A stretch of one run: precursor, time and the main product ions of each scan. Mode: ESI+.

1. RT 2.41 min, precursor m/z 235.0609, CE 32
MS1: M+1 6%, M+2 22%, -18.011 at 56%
102.0546=3
140.9077=1
216.9898=1
217.0494=3
235.0609=100

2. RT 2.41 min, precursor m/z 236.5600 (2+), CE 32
72.0811=18
84.0444=45
102.0551=100
130.0496=17
132.9868=17
191.0468=16
206.9820=18
207.0693=16
214.0501=33
222.9765=32
223.0634=72
243.0416=21
298.0486=77
326.0473=16

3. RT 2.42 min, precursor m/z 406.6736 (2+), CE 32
72.0810=29
84.0446=47
84.0811=19
101.0707=16
102.0550=37
129.1026=44
239.1498=12
240.1335=17
262.1393=12
355.1617=30
397.6680=100
398.1701=39
406.6737=100
772.3427=16

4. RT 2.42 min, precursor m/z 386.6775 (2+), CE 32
72.0809=72
84.0445=40
84.0809=36
101.0709=13
129.1024=100
134.0447=21
239.1499=18
240.1342=32
262.1397=36
337.1510=27
355.1614=55
372.1881=16
373.1721=42
390.1979=16

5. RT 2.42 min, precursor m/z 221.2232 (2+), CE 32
84.0807=5
112.1121=12
129.1388=7
130.0656=17
132.0444=7
145.0497=6
157.0762=20
158.0602=32
175.0868=100
203.0813=27
204.0632=5
313.3068=4

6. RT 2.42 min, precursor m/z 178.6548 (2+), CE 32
72.9368=36
84.9597=100
90.9479=42
104.9636=54
105.9350=52
112.1120=32
118.9426=83
132.9578=34
133.0170=36
136.9534=40
144.1024=41
150.9681=27
159.9459=41
161.0121=95

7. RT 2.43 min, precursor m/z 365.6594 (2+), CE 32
70.0287=23
70.0652=100
84.0809=15
87.0554=49
88.0393=28
112.1122=14
116.0707=72
129.1386=23
185.0559=31
255.1104=11
272.1365=9
386.2087=14
501.2371=39
616.2586=12

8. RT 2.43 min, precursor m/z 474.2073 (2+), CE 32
70.0654=19
88.0395=42
129.1024=54
133.0609=100
186.1225=23
226.0827=14
227.0649=30
244.0923=65
370.2094=15
445.2413=47
456.6910=16
474.2078=16
532.2736=20
704.3227=57

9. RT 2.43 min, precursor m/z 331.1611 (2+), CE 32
70.0288=39
72.0809=69
84.0812=21
129.1023=100
134.0438=16
145.0607=22
173.0566=21
226.1182=42
239.1511=19
240.1332=30
262.1393=24
372.1828=21
373.1711=31
390.2012=18

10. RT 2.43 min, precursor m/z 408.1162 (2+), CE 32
70.0652=67
84.0446=36
88.0395=82
133.0609=87
227.0668=19
228.0998=26
244.0934=26
289.5718=26
361.5918=26
370.5990=32
390.5968=36
399.1090=100
399.6082=46
408.1149=87

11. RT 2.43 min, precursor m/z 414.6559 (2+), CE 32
84.0445=28
84.0809=26
226.1033=44
283.6157=39
284.1097=30
292.6216=40
339.1329=34
339.6268=23
348.1378=50
350.1355=41
396.6481=20
405.6511=100
406.1503=34
414.6551=96

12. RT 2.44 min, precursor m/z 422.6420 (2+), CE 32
70.0288=30
84.0443=45
84.0808=58
102.0550=27
129.1023=33
335.1190=23
347.1208=39
358.1234=27
362.1235=29
404.6321=73
405.1320=33
413.6372=100
414.1370=35
422.6452=43

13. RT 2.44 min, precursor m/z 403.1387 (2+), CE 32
70.0652=7
84.0446=7
88.0393=11
133.0609=11
345.6276=10
367.5986=7
376.5989=12
377.0834=10
381.1495=8
385.5988=15
394.1158=12
394.6104=10
403.1382=100
783.2910=12

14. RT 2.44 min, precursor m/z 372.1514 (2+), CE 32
70.0652=100
87.0553=33
88.0395=28
102.0546=14
116.0707=65
133.0615=11
196.0618=10
216.0985=19
244.0926=14
255.1090=10
326.1242=13
355.6407=21
386.2148=13
501.2413=30

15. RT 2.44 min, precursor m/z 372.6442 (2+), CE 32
70.0653=100
87.0554=36
88.0394=29
102.0550=14
112.0863=9
116.0708=68
196.0620=9
199.0727=9
216.0989=18
244.0920=11
326.1241=10
355.6418=21
386.2173=12
501.2432=28

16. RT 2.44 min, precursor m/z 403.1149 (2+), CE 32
70.0657=60
84.0445=50
88.0390=92
133.0604=100
345.6257=70
367.6001=44
376.5966=82
377.0871=65
381.1509=45
385.1067=42
385.6011=78
394.1152=52
394.6112=42
783.2917=81

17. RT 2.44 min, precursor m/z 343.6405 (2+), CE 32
60.0448=12
70.0653=100
84.0443=5
88.0395=11
116.0706=9
133.0608=19
185.0910=9
227.0665=5
244.0927=13
259.1034=5
286.1235=5
308.1152=8
326.1233=22
502.1894=10

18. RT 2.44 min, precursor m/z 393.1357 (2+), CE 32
70.0653=46
76.0396=16
84.0444=22
88.0394=83
133.0609=100
134.0646=15
227.0667=16
244.0928=30
375.1298=27
375.6285=14
384.1351=28
540.1994=37
541.2058=69
542.2101=14

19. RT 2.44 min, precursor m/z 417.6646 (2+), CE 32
72.0809=41
84.0444=6
101.0710=4
130.0500=35
145.0608=3
147.0766=100
173.0561=7
226.1182=5
227.1030=4
244.1296=9
246.1450=12
272.1236=10

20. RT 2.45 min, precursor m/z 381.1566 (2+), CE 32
60.0445=17
70.0652=100
76.0392=9
84.0441=8
88.0394=18
133.0612=36
163.0713=21
227.0669=10
242.1181=11
244.0926=23
260.1272=14
277.6165=10
286.1246=9
502.2007=14

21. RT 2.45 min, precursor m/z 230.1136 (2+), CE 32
84.0440=38
86.0966=100
98.0966=56
110.0598=54
128.1067=42
140.1072=29
156.5867=37
175.1190=28
185.9090=39
195.0762=27
196.0597=60
203.8237=25
212.1269=42
213.0862=26

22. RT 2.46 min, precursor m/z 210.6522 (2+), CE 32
58.0654=9
84.0808=13
85.0761=26
98.5938=7
112.1122=94
123.0444=7
129.1389=36
162.0915=39
165.0549=24
202.1394=17
208.0970=100
209.1001=11
213.2074=7
363.2411=8

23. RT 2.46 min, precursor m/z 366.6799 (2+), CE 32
70.0653=22
72.0808=31
84.0446=26
84.0807=19
102.0548=35
116.0706=15
124.0391=20
129.1030=31
141.0658=76
147.1132=16
159.0765=100
187.0710=47
258.1433=29
546.2881=63

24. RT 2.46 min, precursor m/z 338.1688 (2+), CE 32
72.0808=86
84.0445=90
84.0808=35
101.0708=23
102.0551=30
129.1022=85
130.0861=39
147.1129=58
181.0612=28
227.0658=23
257.1608=29
258.1443=100
275.1713=34
355.1612=51

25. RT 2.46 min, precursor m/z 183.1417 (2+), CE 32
69.0337=38
84.0806=23
98.0962=18
105.9347=19
112.1118=35
118.9423=15
120.0522=13
124.0476=22
129.1388=22
132.9571=17
136.0756=19
137.0792=100
150.9639=37
166.0582=65

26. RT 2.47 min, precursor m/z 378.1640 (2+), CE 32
72.0809=57
84.0444=40
84.0812=20
129.1024=100
134.0456=10
181.0611=14
222.1229=12
226.1180=11
227.0663=10
240.1348=37
284.0874=11
337.1521=31
355.1628=45
373.1716=61

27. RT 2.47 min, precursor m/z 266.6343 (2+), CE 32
70.0653=27
84.0442=100
84.0810=48
88.0396=19
102.0556=18
112.1122=24
129.1027=36
130.0865=18
147.1130=21
223.0719=33
238.0841=18
241.4055=30
248.9851=27
387.1849=19

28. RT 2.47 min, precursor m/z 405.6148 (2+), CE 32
70.0653=76
84.0445=41
84.0810=75
109.5767=15
110.0726=100
129.1021=89
133.0614=31
218.1494=21
315.5709=19
352.6578=22
370.1711=22
378.1326=23
396.6125=23
465.1799=23

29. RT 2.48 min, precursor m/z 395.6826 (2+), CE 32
72.0808=67
84.0446=56
84.0810=28
102.0554=21
129.1025=100
134.0461=23
239.1500=22
240.1339=36
262.1405=39
337.1478=29
355.1617=62
372.1902=17
373.1690=49
390.1996=19

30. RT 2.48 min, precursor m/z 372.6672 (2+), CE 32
70.0289=8
70.0653=100
87.0556=29
88.0396=26
102.0547=14
116.0708=63
199.0718=8
216.0986=14
326.1229=16
334.6378=7
355.6445=18
386.2126=12
501.2434=26
630.2612=9

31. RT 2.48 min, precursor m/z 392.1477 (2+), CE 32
70.0653=32
84.0447=14
88.0396=62
133.0607=86
185.0551=19
226.0822=12
227.0681=15
244.0931=26
282.1087=15
369.1379=13
374.6307=18
383.6331=18
540.2026=100
541.2047=13

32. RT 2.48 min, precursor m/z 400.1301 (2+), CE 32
70.0652=7
88.0394=6
305.1000=5
314.1060=9
319.1006=6
333.6099=10
334.1040=6
342.6171=29
343.1177=6
362.6142=7
371.6203=11
391.1241=12
391.6218=8
400.1302=100

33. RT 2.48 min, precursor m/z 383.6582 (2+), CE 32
70.0655=9
72.0808=8
84.0444=4
88.0397=8
112.0869=4
155.0425=3
335.1320=14
366.1294=5
374.6282=3
375.1418=8
381.0982=3
383.6581=100
386.2161=4
744.3262=4

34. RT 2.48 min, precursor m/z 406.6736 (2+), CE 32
70.0652=18
72.0807=27
84.0443=44
84.0806=20
101.0707=14
102.0549=37
129.1022=44
133.0615=16
240.1337=17
262.1396=13
355.1627=27
397.6699=100
398.1631=25
406.6745=86

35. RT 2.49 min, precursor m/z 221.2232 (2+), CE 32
58.0654=13
72.0814=10
84.0809=37
84.9600=12
85.0760=25
104.1072=11
112.1122=100
129.1388=56
148.9900=11
161.9615=10
175.0855=14
212.7101=11
221.2249=12
313.3045=23

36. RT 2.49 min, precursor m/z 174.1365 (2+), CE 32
81.9449=12
84.9597=31
100.9911=28
112.1119=12
117.9665=12
128.1075=22
128.9854=14
131.9817=11
145.9663=21
146.9971=19
160.0142=100
161.0106=22
165.0072=25
177.9561=15

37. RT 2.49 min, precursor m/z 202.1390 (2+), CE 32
84.0809=18
86.0970=19
87.0998=21
112.1119=97
138.0550=15
142.0512=25
156.0664=100
157.1057=22
162.0928=20
165.0553=16
173.9750=21
183.9109=45
184.0605=20
208.0968=54

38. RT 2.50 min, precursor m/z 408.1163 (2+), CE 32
70.0654=55
84.0445=30
88.0395=64
133.0610=63
228.0989=26
244.0940=27
326.5951=20
327.0857=20
361.5975=22
370.6002=22
390.5983=32
399.1103=100
399.6095=43
408.1130=84

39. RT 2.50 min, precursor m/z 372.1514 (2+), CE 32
70.0289=10
70.0653=100
87.0556=31
88.0395=27
102.0552=15
116.0708=66
199.0715=10
216.0974=18
226.0817=10
244.0937=12
326.1228=14
355.6379=21
386.2162=14
501.2424=33

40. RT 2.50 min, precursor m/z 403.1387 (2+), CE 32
65.1150=46
102.8221=43
104.2103=48
110.0715=59
120.6758=42
135.9837=46
147.4283=46
248.0615=46
327.5819=57
376.6055=100
394.1143=57
548.5516=50

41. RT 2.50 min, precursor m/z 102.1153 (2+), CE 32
56.0499=5
57.0576=4
58.0654=9
60.0447=13
60.0811=4
71.0731=21
71.9520=10
72.0807=11
74.0603=4
84.9598=100
85.0285=15
85.0887=10
87.0680=8
112.1120=8

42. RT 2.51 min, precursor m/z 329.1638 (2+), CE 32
72.0809=97
84.0446=65
84.0808=69
112.1122=27
129.1026=86
129.1385=48
130.0867=36
147.1137=58
181.0604=22
257.1592=23
258.1444=100
275.1699=26
337.1507=31
355.1613=55

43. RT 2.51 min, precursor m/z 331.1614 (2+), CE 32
70.0289=32
72.0810=68
84.0809=26
129.1024=100
134.0448=14
145.0611=25
173.0561=27
226.1191=37
239.1501=21
240.1362=26
262.1396=23
372.1859=18
373.1717=29
390.2029=19

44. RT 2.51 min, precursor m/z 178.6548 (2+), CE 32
72.9374=28
74.9528=22
84.9597=100
90.9479=46
104.9637=42
105.9350=43
118.9427=65
132.9580=38
133.0175=35
136.9534=31
144.1021=20
150.9690=21
159.9464=36
161.0123=95

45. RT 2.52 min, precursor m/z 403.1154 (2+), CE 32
84.0815=85
99.9158=72
110.0713=100
118.7152=75
643.4481=81

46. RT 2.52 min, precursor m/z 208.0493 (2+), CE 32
55.9350=30
71.9295=25
72.9375=36
90.9480=39
102.9478=33
123.0442=25
135.9466=32
149.5458=25
149.9615=30
157.9669=35
161.9612=100
162.0913=81
165.0558=49
179.9714=33

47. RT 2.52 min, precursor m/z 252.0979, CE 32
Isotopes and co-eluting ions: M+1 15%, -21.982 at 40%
84.0445=17
90.0423=7
110.0716=26
129.1020=10
130.0500=9
136.0759=22
163.0747=8
206.0925=100
221.1032=18
236.0324=7
237.9064=14
244.1033=10
249.0987=23
252.0952=55

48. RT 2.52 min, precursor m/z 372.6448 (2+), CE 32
70.0284=14
70.0656=100
87.0554=37
88.0395=31
88.6122=15
102.0554=23
116.0705=85
195.0788=14
199.0709=20
216.0966=23
226.0810=15
244.0977=16
326.1216=19
501.2382=30

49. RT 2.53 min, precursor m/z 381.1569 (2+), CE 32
60.0451=16
70.0652=100
84.0443=30
84.0812=15
88.0397=19
133.0617=32
163.0715=26
244.0945=22
260.1252=14
277.6133=15
325.1184=10
329.1457=11
406.8203=10
502.1920=17

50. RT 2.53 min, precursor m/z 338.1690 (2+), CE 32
72.0810=73
84.0444=87
84.0811=39
101.0714=22
102.0562=26
129.1024=73
130.0861=27
147.1136=56
181.0630=24
240.1356=18
257.1635=25
258.1451=100
275.1707=22
355.1595=64

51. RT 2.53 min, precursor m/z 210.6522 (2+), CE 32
58.0656=9
84.0808=12
85.0761=25
112.1122=93
129.1389=34
136.0761=8
162.0915=43
164.1077=10
165.0549=24
196.9207=9
202.1384=18
208.0970=100
229.0007=15
363.2387=8

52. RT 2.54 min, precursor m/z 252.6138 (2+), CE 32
84.0446=89
84.0809=28
86.0969=40
110.0719=77
129.1024=68
130.0500=100
136.0762=85
147.0775=29
181.0977=35
215.5906=33
221.1037=64
235.5886=70
249.0995=74
430.1726=51

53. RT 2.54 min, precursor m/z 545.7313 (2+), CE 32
84.0445=12
84.0810=27
110.0716=42
129.1030=30
167.0931=9
195.0870=16
227.0677=7
244.0925=10
276.1557=14
355.1237=8
472.2020=19
472.7095=9
536.7274=9
545.7334=100

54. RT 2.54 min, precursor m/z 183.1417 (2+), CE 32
69.0336=29
98.0969=16
104.9640=17
105.9354=17
112.1124=27
124.0482=18
129.1393=17
132.9582=16
136.0766=20
137.0794=100
142.0184=17
148.0475=18
150.9655=38
166.0583=66

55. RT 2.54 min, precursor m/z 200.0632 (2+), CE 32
55.9356=10
86.0970=8
98.0973=12
112.1131=14
145.9968=8
157.9925=32
159.0143=7
164.5624=40
182.9054=9
183.9128=100
188.1298=17
201.9226=38
217.9529=8
219.9312=11

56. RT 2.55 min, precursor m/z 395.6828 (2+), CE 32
72.0809=61
84.0446=51
84.0808=31
102.0550=18
129.1024=100
134.0444=20
239.1519=20
240.1347=36
262.1399=40
337.1510=23
355.1613=56
372.1887=20
373.1743=51
390.1988=18

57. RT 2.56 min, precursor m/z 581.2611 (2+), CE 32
105.0660=100
129.1023=74
181.0607=40
186.1236=31
216.0980=95
261.1560=24
331.1241=24
370.2148=19
445.2408=59
532.2733=25
581.2603=54
703.3364=33
946.4262=58
947.4203=20

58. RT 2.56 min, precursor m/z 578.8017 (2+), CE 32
84.0809=9
110.0716=11
129.1023=24
130.0503=6
147.0765=8
186.1237=6
195.0871=7
203.1028=13
231.0978=10
234.1089=9
240.1349=8
419.2251=6
556.2842=9
578.8020=100

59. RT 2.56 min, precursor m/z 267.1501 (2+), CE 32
84.0809=22
86.0965=14
106.0498=11
129.1025=100
198.1237=26
226.1185=42
244.1293=57
260.1987=13
339.2021=11
347.2267=7
357.2129=28
444.2509=7
462.2565=37
463.2532=6

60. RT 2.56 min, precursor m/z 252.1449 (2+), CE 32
84.0445=100
84.0809=32
86.0967=37
88.0393=21
102.0550=21
129.1023=68
130.0501=99
147.0764=34
181.0964=39
199.0950=26
209.0926=31
226.1187=33
244.1291=18
286.1510=29

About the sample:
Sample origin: Homo sapiens
Mass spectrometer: Thermo Q Exactive HF-X Orbitrap
This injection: birth outcome: Not-live birth; material: seminal plasma; clinical group: low semen quality; chromatography: Reversed phase; Acquity UPLC HSS T3 C18 (100 x 2.1mm, 1.8um); seminal quality: LSQ
Study: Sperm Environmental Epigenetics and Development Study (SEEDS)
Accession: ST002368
